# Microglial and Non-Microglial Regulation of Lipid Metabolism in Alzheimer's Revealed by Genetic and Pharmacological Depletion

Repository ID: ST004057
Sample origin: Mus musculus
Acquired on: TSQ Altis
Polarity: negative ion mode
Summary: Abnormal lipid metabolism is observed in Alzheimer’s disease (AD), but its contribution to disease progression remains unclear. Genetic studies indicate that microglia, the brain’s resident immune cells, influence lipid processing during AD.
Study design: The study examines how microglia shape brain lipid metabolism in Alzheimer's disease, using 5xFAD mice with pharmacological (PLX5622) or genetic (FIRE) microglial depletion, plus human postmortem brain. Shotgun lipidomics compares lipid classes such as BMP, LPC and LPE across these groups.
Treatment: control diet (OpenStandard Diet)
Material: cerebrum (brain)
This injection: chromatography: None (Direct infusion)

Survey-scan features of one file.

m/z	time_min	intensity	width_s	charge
961.7	0.78	2.7e4	14	-
982.4	0.78	2.6e4	6	-
630.2	0.78	2.6e4	8	-
632.4	0.78	2.5e4	6	-
926.3	0.78	2.2e4	4	-
952.0	0.78	2.2e4	4	-
988.6	0.78	2.1e4	7	-
822.0	0.79	3.8e4	10	-
634.4	0.79	2.7e4	19	-
989.5	0.79	2.7e4	6	-
643.1	0.79	1.8e4	6	-
942.6	0.80	2.5e4	20	-
977.7	0.80	2.1e4	8	-
950.3	0.80	1.9e4	6	-
978.3	0.82	3.2e4	15	-
991.1	0.82	2.7e4	14	-
968.6	0.82	2.5e4	12	-
928.0	0.82	2.0e4	10	1
640.9	0.82	1.7e4	7	-
847.8	0.83	3.9e4	23	-
930.9	0.83	2.2e4	10	-
660.5	0.83	2.0e4	14	-
900.9	0.83	1.9e4	14	-
948.1	0.83	1.4e4	7	-
923.6	0.84	3.7e4	6	-
899.3	0.84	2.4e4	5	-
870.1	0.84	2.2e4	10	-
986.5	0.84	2.1e4	2	-
754.2	0.86	5.5e4	9	-
847.6	0.86	4.3e4	18	-
954.4	0.86	3.8e4	3	-
896.5	0.86	3.2e4	2	-
631.6	0.86	2.7e4	10	-
635.4	0.86	2.4e4	10	-
733.1	0.86	2.4e4	7	-
855.2	0.86	2.3e4	5	-
782.7	0.87	6.2e4	5	-
950.6	0.87	3.5e4	5	-
664.5	0.87	3.1e4	6	-
630.5	0.87	2.1e4	4	-
